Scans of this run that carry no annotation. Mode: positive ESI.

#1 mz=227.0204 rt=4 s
> 30 %: m/z 51.0639, 69.0706, 132.8452

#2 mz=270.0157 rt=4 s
> 30 %: m/z 73.0472, 91.0577, 217.8850, 267.9970
5–30 %: m/z 74.0467, 86.9430, 92.0572, 183.2310, 255.9617, 266.9472

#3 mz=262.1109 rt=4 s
> 30 %: m/z 73.0474, 91.0578, 239.0952
5–30 %: m/z 219.7509, 221.0846

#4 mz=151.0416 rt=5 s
> 30 %: m/z 73.0470, 75.0439, 81.0702, 91.0579, 93.0547, 95.0856, 100.9357, 109.0650, 109.1017, 123.0804, 151.0415
5–30 %: m/z 75.0268, 105.0703

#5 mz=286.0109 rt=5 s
> 30 %: m/z 269.9758, 271.9793, 286.0101
5–30 %: m/z 151.8192, 165.0866, 223.2199, 270.9748

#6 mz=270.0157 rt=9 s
> 30 %: m/z 73.0475, 74.0470, 91.0582, 124.1216, 217.8812, 217.9069, 267.9984

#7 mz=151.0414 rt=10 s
> 30 %: m/z 73.0474, 81.0706, 93.0549, 95.0500, 95.0861, 100.9359, 109.1019, 151.0421
5–30 %: m/z 75.0442, 84.0760, 91.0587, 105.0703, 109.0652

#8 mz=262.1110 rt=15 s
> 30 %: m/z 73.0474, 91.0579, 239.0949
5–30 %: m/z 221.0835
≤ 5 %: m/z 74.0968, 227.0184

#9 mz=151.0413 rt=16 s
> 30 %: m/z 75.0265, 75.0443, 81.0702, 91.0573, 93.0544, 95.0858, 100.9359, 109.0650, 109.1013, 151.0418
5–30 %: m/z 67.0547, 73.0473, 107.0851, 108.1166

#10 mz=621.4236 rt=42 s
> 30 %: m/z 74.0971, 183.1625
5–30 %: m/z 147.1854, 185.1589

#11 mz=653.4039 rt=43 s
> 30 %: m/z 74.0971, 243.1741
5–30 %: m/z 147.1862, 220.0043
≤ 5 %: m/z 69.9842, 139.0635

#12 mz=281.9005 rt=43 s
> 30 %: m/z 78.0140, 221.8969
5–30 %: m/z 61.0113, 62.9906, 216.9791, 221.9545, 281.9006
≤ 5 %: m/z 203.8867

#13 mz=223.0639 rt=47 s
> 30 %: m/z 61.0114, 62.0191, 192.9647, 223.0635
5–30 %: m/z 73.0473, 91.0580, 207.0331, 209.0124

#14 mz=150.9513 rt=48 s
> 30 %: m/z 61.0113, 73.0474, 91.0579
5–30 %: m/z 72.9378, 90.9481, 102.9302, 105.9173, 117.9172, 120.9408, 128.0198, 135.9274, 138.9513, 150.9509
≤ 5 %: m/z 87.9070

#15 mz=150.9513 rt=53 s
> 30 %: m/z 61.0113, 73.0474, 91.0579
5–30 %: m/z 72.9377, 90.9482, 100.0248, 102.9301, 105.9175, 120.9405, 128.0194, 135.9277, 138.9510, 150.9516
≤ 5 %: m/z 123.0809

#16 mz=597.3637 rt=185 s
> 30 %: m/z 74.0970
5–30 %: m/z 130.0433, 170.8033, 371.2253, 444.3165, 538.5478

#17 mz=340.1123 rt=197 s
> 30 %: m/z 186.0502, 212.0295, 230.0401
5–30 %: m/z 340.1132
≤ 5 %: m/z 62.9824

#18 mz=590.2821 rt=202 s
> 30 %: m/z 217.0138, 437.2361
5–30 %: m/z 52.9270, 159.9823, 162.9728, 174.8621, 233.7553, 303.3037, 303.3385, 319.2385, 439.3609
≤ 5 %: m/z 152.8522

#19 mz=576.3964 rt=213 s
> 30 %: m/z 74.0971
5–30 %: m/z 57.0708, 85.0299, 106.1423, 221.7807, 273.0153, 309.0142, 563.7393

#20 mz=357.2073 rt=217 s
> 30 %: m/z 144.0808, 145.0843, 357.2072
5–30 %: m/z 146.0878, 212.1283, 213.1314, 214.1336
≤ 5 %: m/z 225.1315, 226.1335

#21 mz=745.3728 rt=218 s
> 30 %: m/z 355.2014
5–30 %: m/z 144.0809, 212.1283

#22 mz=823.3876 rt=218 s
> 30 %: m/z 144.0809, 355.2017
5–30 %: m/z 212.1285

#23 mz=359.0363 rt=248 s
> 30 %: m/z 299.0146, 313.0298
5–30 %: m/z 257.0041, 257.9883, 260.0035, 261.0007, 272.9975, 275.0150, 281.0046, 287.0123, 300.9935, 313.9039, 331.0406
≤ 5 %: m/z 140.8876

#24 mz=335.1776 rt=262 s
> 30 %: m/z 168.0811, 196.0755, 228.1020
5–30 %: m/z 214.0853, 303.3185, 335.1783
≤ 5 %: m/z 201.0090

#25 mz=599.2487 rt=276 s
> 30 %: m/z 599.2502
5–30 %: m/z 234.1283, 394.1564, 406.1543, 466.1752, 471.1832, 555.2255, 581.2339
≤ 5 %: m/z 331.1425, 378.1619, 434.1511, 438.1802, 439.1886, 497.1920

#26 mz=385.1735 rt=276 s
> 30 %: m/z 144.0809
5–30 %: m/z 325.1542, 385.1725

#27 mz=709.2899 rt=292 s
> 30 %: m/z 90.9772, 244.0559, 332.1470
5–30 %: m/z 62.9824, 212.0295, 354.1287

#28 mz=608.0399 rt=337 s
> 30 %: m/z 311.0002, 312.9800, 326.9951, 330.9899, 354.9903
5–30 %: m/z 216.8136, 216.8399, 299.0002, 303.3359, 354.0006, 358.9854
≤ 5 %: m/z 234.9686, 288.9799, 545.2858

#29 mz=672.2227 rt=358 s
> 30 %: m/z 301.0158, 329.0107, 346.0375
5–30 %: m/z 204.0836, 220.0991, 222.1148, 248.0944, 266.1043, 302.0233, 303.0321, 344.0214, 347.0208, 426.0641, 496.2444

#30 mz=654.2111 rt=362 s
> 30 %: m/z 248.0948, 301.0157, 329.0107, 426.0635
5–30 %: m/z 70.0658, 181.1334, 209.1288, 220.0994, 291.1703, 302.0235, 303.3422, 328.0174, 398.0677
≤ 5 %: m/z 303.3100

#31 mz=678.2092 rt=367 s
> 30 %: m/z 370.0349
5–30 %: m/z 138.0529, 251.1358, 303.1691, 326.9933, 331.1628, 348.1893, 374.1687, 376.1840, 635.1660, 678.2094
≤ 5 %: m/z 369.0391

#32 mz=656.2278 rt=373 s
> 30 %: m/z 207.0678, 291.1694, 303.0313, 348.0532, 385.0362
5–30 %: m/z 181.1335, 209.1281, 222.1147, 287.9850, 301.0169, 305.0118, 348.1831, 357.0411, 428.0801

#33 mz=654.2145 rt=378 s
> 30 %: m/z 301.0150, 302.0238, 329.0107, 346.0371
5–30 %: m/z 207.0685, 220.0987, 222.1154, 248.0948, 300.0188, 303.0321, 344.0212, 426.0642
≤ 5 %: m/z 299.0175, 383.0398

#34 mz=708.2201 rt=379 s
> 30 %: m/z 329.0111, 400.0461
5–30 %: m/z 248.0943, 303.1689, 303.3300, 325.0136, 331.1633, 368.0195, 370.0364, 374.1677, 676.1909

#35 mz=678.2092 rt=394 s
> 30 %: m/z 370.0353
5–30 %: m/z 138.0525, 251.1369, 326.9921, 348.1896, 374.1720, 376.1845, 538.1161, 635.1673, 678.2073
≤ 5 %: m/z 331.1627, 360.1525, 375.1763

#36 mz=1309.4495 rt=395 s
> 30 %: m/z 181.1336, 291.1703, 301.0350, 303.0315, 383.0392, 385.0375, 636.2199, 638.2161
5–30 %: m/z 207.0682, 209.1288, 355.0447, 357.0424, 426.0808, 428.0807

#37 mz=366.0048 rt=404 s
> 30 %: m/z 342.9900, 361.0008
5–30 %: m/z 218.0957, 324.9804, 342.9453, 352.0010

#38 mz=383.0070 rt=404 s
> 30 %: m/z 355.9608, 359.9929
5–30 %: m/z 216.8502, 303.3373, 313.9880, 341.9819, 360.0431, 383.0111
≤ 5 %: m/z 216.8758

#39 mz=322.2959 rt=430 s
> 30 %: m/z 74.0971
5–30 %: m/z 54.1228, 57.0705, 75.5114, 104.9450, 129.5324, 219.5911, 219.6146, 254.4534

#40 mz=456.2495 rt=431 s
> 30 %: m/z 74.0971
5–30 %: m/z 57.0705, 221.2074, 303.3136

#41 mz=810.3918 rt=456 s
> 30 %: m/z 742.4152
5–30 %: m/z 100.0760, 396.2263, 543.2955, 588.3149, 610.2992, 724.4082
≤ 5 %: m/z 145.9013, 328.1622, 350.1442, 478.9892

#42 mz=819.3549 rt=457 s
> 30 %: m/z 100.0762, 315.0794, 316.0869, 336.1006, 428.1639
5–30 %: m/z 174.0201, 216.0103, 258.0442, 314.0706, 316.0443, 333.0897, 345.0905, 401.1168, 445.1653

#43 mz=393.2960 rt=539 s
> 30 %: m/z 376.2597
5–30 %: m/z 57.0707, 126.0524, 268.2632, 290.2449, 292.2025, 302.1850, 335.3031
≤ 5 %: m/z 75.8753

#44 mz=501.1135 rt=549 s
> 30 %: m/z 90.9772, 433.1258
5–30 %: m/z 74.0970, 217.9107, 217.9362, 303.3485
≤ 5 %: m/z 113.8436, 218.1905

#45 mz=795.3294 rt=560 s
> 30 %: m/z 727.3425
5–30 %: m/z 294.1418, 391.1955, 413.1769, 460.2175, 474.2003, 541.2413, 584.2849, 630.2899, 749.3207
≤ 5 %: m/z 160.0340, 317.1586, 363.1626

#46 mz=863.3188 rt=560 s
> 30 %: m/z 727.3434
5–30 %: m/z 126.1056, 294.1407, 303.3122, 391.1945, 474.2023, 490.4449, 584.2850, 630.2878, 700.5475, 776.5406

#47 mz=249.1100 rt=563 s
> 30 %: m/z 180.0445, 197.0711, 221.0712, 225.0666
5–30 %: m/z 107.0861, 166.0657, 182.0600, 212.0351
≤ 5 %: m/z 119.0852, 121.1014, 217.2746

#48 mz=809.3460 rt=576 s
> 30 %: m/z 741.3592
5–30 %: m/z 294.1412, 405.2114, 427.1939, 474.2073, 541.2366, 584.2796, 630.2811, 763.3351
≤ 5 %: m/z 199.9150, 328.7755, 358.7719, 437.4879, 457.2063

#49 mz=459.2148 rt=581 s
> 30 %: m/z 459.2177
5–30 %: m/z 60.9706, 74.0970, 168.9766, 302.3536, 303.3373
≤ 5 %: m/z 159.1789, 184.1158

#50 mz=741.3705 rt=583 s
> 30 %: m/z 294.1428, 405.2087, 474.2033, 541.2468, 584.2853, 630.2867
5–30 %: m/z 70.0250, 116.1066, 155.8565, 205.0943, 258.9336, 307.1458, 326.3963, 387.9905

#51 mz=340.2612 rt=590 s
> 30 %: m/z 74.0971, 98.9846
5–30 %: m/z 57.0706

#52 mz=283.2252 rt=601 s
> 30 %: m/z 283.2248
5–30 %: m/z 57.0708, 69.0707, 81.0706, 83.0859, 89.0604, 93.0708, 95.0861, 268.9803
≤ 5 %: m/z 66.8949, 71.0865, 109.1406

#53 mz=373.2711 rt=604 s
> 30 %: m/z 373.2719
5–30 %: m/z 119.0239, 284.2672, 303.3096

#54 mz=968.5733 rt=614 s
> 30 %: m/z 195.0628, 345.2041, 489.2810, 502.2765, 968.5724
5–30 %: m/z 152.0674, 180.0634, 303.3123, 457.2534, 459.2721, 474.2801, 811.4967, 936.5352, 940.5681

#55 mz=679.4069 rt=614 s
> 30 %: m/z 679.4022
5–30 %: m/z 87.0221, 87.9946, 116.0547, 303.3375, 305.0152, 447.2726, 465.2811, 484.9268, 501.3190, 625.9713, 661.3884

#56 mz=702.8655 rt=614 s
> 30 %: m/z 90.9771, 158.9642, 226.9514
5–30 %: m/z 66.9951, 110.9858, 236.1937, 320.1431, 358.3246, 568.6432, 618.1866

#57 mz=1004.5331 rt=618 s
> 30 %: m/z 936.5451
5–30 %: m/z 174.0504, 209.0424, 213.0373, 214.0452, 345.2039, 381.2408, 397.2350, 409.2350, 427.2453, 429.2612, 441.2609, 453.2254, 636.3110

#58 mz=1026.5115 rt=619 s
> 30 %: m/z 397.2352, 429.2612
5–30 %: m/z 172.0350, 174.0503, 202.0451, 213.0374, 214.0451, 419.2166, 451.2425, 596.3188, 636.3120
≤ 5 %: m/z 618.2998

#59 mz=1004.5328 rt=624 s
> 30 %: m/z 397.2352, 936.5445
5–30 %: m/z 174.0501, 202.0453, 209.0424, 213.0370, 214.0452, 409.2350, 419.2162, 427.2455, 429.2612, 451.2407, 453.2243, 636.3115

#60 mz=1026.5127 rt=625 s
> 30 %: m/z 397.2349, 429.2609
5–30 %: m/z 131.0082, 174.0500, 202.0454, 213.0379, 214.0457, 217.9662, 419.2159, 451.2415, 596.3189, 636.3160

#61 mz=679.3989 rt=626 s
> 30 %: m/z 447.2762, 465.2820, 679.4044
5–30 %: m/z 80.8794, 98.9194, 174.1632, 237.1099, 409.4365, 661.3856

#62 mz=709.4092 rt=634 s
> 30 %: m/z 477.2846, 691.4023
5–30 %: m/z 123.1168, 242.1496, 248.2849, 303.3275, 459.2697, 495.2927, 517.3145, 567.5842, 597.3722, 673.3860

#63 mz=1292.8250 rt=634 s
> 30 %: m/z 1134.7236, 1224.8302
5–30 %: m/z 1084.7382, 1112.7394, 1206.8363
≤ 5 %: m/z 136.0873, 1196.8265

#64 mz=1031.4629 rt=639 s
> 30 %: m/z 895.4810
5–30 %: m/z 226.9530, 303.3189, 449.2502, 751.4000
≤ 5 %: m/z 311.1470

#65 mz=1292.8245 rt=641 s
> 30 %: m/z 1134.7261, 1224.8313
5–30 %: m/z 216.8509, 646.4262, 1084.7505, 1112.7416, 1206.8231
≤ 5 %: m/z 136.0878, 1196.8455

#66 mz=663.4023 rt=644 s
> 30 %: m/z 645.3975, 663.3962
5–30 %: m/z 80.9162, 435.0268, 439.3015, 461.2883, 501.3133, 525.4382

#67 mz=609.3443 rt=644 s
> 30 %: m/z 609.3397
5–30 %: m/z 64.9780, 200.9514, 303.3328
≤ 5 %: m/z 55.0750, 55.9203, 241.1019, 541.7167

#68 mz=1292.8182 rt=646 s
> 30 %: m/z 1134.7233, 1224.8312
5–30 %: m/z 216.8598, 1084.7505, 1112.7461, 1206.8245
≤ 5 %: m/z 136.0874, 646.4277, 1196.8384

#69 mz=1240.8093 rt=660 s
> 30 %: m/z 1240.8154
5–30 %: m/z 216.8934, 1100.7216, 1128.7194
≤ 5 %: m/z 89.1193, 90.1134, 137.8647, 224.8047, 303.3094, 303.3423, 489.7037, 656.2369, 1212.8315, 1222.7979

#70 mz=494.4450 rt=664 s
> 30 %: m/z 74.0970
5–30 %: m/z 57.0706
≤ 5 %: m/z 303.3223

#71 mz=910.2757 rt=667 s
> 30 %: m/z 74.0971, 216.8627
5–30 %: m/z 103.0721, 130.0965, 303.3324, 445.6661
≤ 5 %: m/z 230.9222

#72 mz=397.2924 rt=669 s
> 30 %: m/z 397.2913
5–30 %: m/z 216.7835, 216.8098, 303.3188
≤ 5 %: m/z 74.0968, 204.0815, 297.1786

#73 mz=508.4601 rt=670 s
> 30 %: m/z 74.0971
5–30 %: m/z 57.0706
≤ 5 %: m/z 303.3347

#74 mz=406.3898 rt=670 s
> 30 %: m/z 74.0971
5–30 %: m/z 52.9994, 57.0706, 60.0188, 72.9856, 76.0794, 150.0379, 195.2482, 360.3252, 378.1295

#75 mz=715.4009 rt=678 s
> 30 %: m/z 715.4022
5–30 %: m/z 74.0970, 303.3249, 697.3851
≤ 5 %: m/z 51.9228, 66.8904, 95.0864, 375.6967, 485.3552

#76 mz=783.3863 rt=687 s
> 30 %: m/z 715.4005, 737.3820
5–30 %: m/z 299.1595, 495.2701, 513.2793, 535.2618, 697.3918
≤ 5 %: m/z 479.2958, 517.2502

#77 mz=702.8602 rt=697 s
> 30 %: m/z 90.9772, 158.9643, 226.9516
5–30 %: m/z 218.2730
≤ 5 %: m/z 89.0599

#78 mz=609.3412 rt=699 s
> 30 %: m/z 609.3383
5–30 %: m/z 64.9779, 73.0242, 111.9887, 153.8404, 191.8297, 303.3373

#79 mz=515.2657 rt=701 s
> 30 %: m/z 515.2626
5–30 %: m/z 64.9781, 90.9766, 142.9387, 175.0337, 217.7807, 217.8052, 395.3124
≤ 5 %: m/z 77.9537, 106.9511, 158.9638

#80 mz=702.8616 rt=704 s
> 30 %: m/z 90.9772, 158.9641, 226.9516
≤ 5 %: m/z 362.9263

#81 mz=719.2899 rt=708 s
> 30 %: m/z 296.0521, 573.2318, 574.2411, 659.2665, 660.2773, 719.2864
5–30 %: m/z 207.0991, 295.0450, 417.1187, 418.1238, 446.1186, 447.1259, 475.1613, 633.2505

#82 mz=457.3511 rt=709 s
> 30 %: m/z 457.3518
5–30 %: m/z 303.3268
≤ 5 %: m/z 59.9823, 65.0690, 66.9418, 184.8885, 356.3378

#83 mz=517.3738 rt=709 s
> 30 %: m/z 517.3723
5–30 %: m/z 51.0626, 53.9501, 74.0969, 303.3146, 303.3481, 438.7268

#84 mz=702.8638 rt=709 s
> 30 %: m/z 90.9772, 158.9642, 226.9517
5–30 %: m/z 362.9274

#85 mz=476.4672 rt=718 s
> 30 %: m/z 74.0971
5–30 %: m/z 57.0707

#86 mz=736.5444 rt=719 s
> 30 %: m/z 74.0971
5–30 %: m/z 57.0706, 64.9781, 90.9771, 158.9640, 495.2625
≤ 5 %: m/z 226.9519, 439.2001

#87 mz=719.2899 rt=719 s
> 30 %: m/z 573.2318, 574.2407, 659.2664, 660.2778, 719.2856
5–30 %: m/z 295.0440, 296.0522, 303.3369, 417.1181, 418.1233, 446.1193, 504.1602, 547.1770, 633.2481

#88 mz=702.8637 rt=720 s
> 30 %: m/z 90.9771, 158.9641, 226.9516
5–30 %: m/z 362.9272

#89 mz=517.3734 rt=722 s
> 30 %: m/z 216.8612, 517.3716
5–30 %: m/z 90.9770, 158.0704, 303.3323, 368.0911, 486.3970

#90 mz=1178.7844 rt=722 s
> 30 %: m/z 158.9642, 226.9515, 362.9263, 430.9127
5–30 %: m/z 90.9772, 217.7689, 294.9393, 498.8989
≤ 5 %: m/z 217.7943

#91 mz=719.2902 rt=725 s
> 30 %: m/z 573.2334, 574.2418, 659.2662, 660.2778, 719.2890
5–30 %: m/z 181.0833, 207.0995, 295.0446, 296.0533, 417.1163, 418.1232, 446.1195, 504.1608, 633.2493

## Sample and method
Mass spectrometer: Q Exactive HF
Preparation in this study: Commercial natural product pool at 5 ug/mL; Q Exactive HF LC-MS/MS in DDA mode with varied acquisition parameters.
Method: DDA, MS2 resolution 15K
Dose: 5 ug/mL
Material: commercial natural products pool
Study: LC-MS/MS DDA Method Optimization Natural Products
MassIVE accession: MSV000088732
